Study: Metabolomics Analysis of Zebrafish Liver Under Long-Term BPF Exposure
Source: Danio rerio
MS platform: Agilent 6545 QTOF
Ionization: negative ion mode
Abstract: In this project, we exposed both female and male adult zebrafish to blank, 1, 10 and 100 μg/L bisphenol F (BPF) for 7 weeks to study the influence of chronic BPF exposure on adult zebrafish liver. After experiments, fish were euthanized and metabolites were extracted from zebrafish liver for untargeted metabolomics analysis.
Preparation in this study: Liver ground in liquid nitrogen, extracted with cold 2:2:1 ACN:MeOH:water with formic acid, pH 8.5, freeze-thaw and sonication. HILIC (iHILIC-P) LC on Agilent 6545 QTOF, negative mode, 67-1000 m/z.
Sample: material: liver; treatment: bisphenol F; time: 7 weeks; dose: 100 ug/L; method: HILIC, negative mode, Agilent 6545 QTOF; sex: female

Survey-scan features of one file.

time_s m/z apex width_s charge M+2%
17 196.0 3.1e2 10 - -
27 495.0 2.6e2 9 - -
28 325.0 2.8e2 8 - -
38 89.0 2.5e2 10 - -
43 210.9 3.0e2 5 - -
47 150.0 3.2e2 13 - -
48 256.2 3.1e2 4 - -
48 343.1 2.9e2 6 - -
62 536.4 3.3e2 8 - -
65 89.0 2.7e2 15 - -
70 768.3 2.6e2 6 - -
82 229.1 3.4e2 6 - -
84 348.9 2.4e2 7 - -
85 107.9 3.1e2 11 - -
89 485.1 3.3e2 14 - -
89 426.8 3.0e2 13 - -
89 428.8 3.0e2 9 - -
98 195.9 2.6e2 9 - -
102 203.9 3.3e2 9 - -
102 818.5 2.6e2 5 - -
104 69.0 2.7e2 8 - -
105 762.5 2.8e2 9 - -
109 110.0 3.2e2 5 - -
110 256.2 3.3e2 6 - -
116 165.0 3.3e2 11 - -
118 966.0 2.6e2 7 - -
120 83.0 2.8e2 5 - -
122 485.1 2.8e2 12 - -
127 210.9 2.3e2 8 - -
130 129.1 2.6e2 10 - -
134 966.0 3.1e2 38 - -
135 89.0 3.2e2 22 - -
157 339.9 2.6e2 7 - -
161 123.9 3.2e2 21 - -
165 256.2 2.9e2 29 - -
175 85.0 2.8e2 5 - -
179 167.0 3.3e2 12 - -
180 171.1 2.7e2 7 - -
183 208.9 3.3e2 25 - -
183 256.2 2.9e2 12 - -
195 203.0 2.9e2 13 - -
197 198.0 2.7e2 10 - -
204 297.2 3.3e2 43 - -
207 281.0 3.0e2 10 - -
216 327.0 3.3e2 13 - -
218 363.1 2.8e2 5 - -
220 183.0 2.5e2 8 - -
225 81.0 2.9e2 13 - -
229 227.0 2.9e2 8 - -
230 99.0 2.8e2 6 - -
232 256.1 3.0e2 21 - -
232 171.1 2.8e2 9 - -
233 129.0 3.4e2 15 - -
233 179.0 3.3e2 6 - -
245 125.9 2.8e2 9 - -
246 242.1 2.8e2 5 - -
250 204.1 3.1e2 8 - -
253 470.2 2.7e2 7 - -
275 150.0 2.9e2 4 - -
280 169.9 3.2e2 5 - -
284 92.0 3.0e2 14 - -
284 560.9 2.7e2 5 - -
286 258.9 3.0e2 6 - -
287 138.0 3.0e2 4 - -
289 272.9 3.2e2 8 - -
291 165.0 2.7e2 9 - -
293 175.1 3.1e2 4 - -
300 81.0 3.0e2 23 - -
311 336.9 3.2e2 9 - -
313 229.1 3.3e2 16 - -
314 311.1 3.1e2 8 - -
314 195.9 2.5e2 10 - -
317 87.0 3.2e2 17 - -
319 157.1 3.3e2 18 - -
326 123.9 3.2e2 11 - -
332 127.0 3.2e2 12 - -
333 145.1 2.3e2 5 - -
336 210.0 3.1e2 6 - -
341 73.0 2.9e2 5 - -
342 117.0 3.3e2 9 - -
343 360.1 3.1e2 6 - -
343 216.0 2.5e2 8 - -
344 157.1 3.2e2 20 - -
345 237.1 3.2e2 22 - -
347 236.1 3.1e2 5 - -
353 172.0 3.3e2 5 - -
356 173.0 3.2e2 7 - -
356 191.1 3.1e2 6 - -
358 157.1 3.1e2 14 - -
359 175.0 3.1e2 18 - -
370 381.1 3.1e2 4 - -
370 81.0 3.0e2 28 - -
376 157.1 3.2e2 29 - -
381 121.0 3.1e2 11 - -
387 337.1 3.0e2 10 - -
391 143.1 3.1e2 6 - -
391 101.1 2.5e2 8 - -
398 143.1 2.8e2 16 - -
404 328.1 3.3e2 6 - -
409 560.9 3.1e2 17 - -
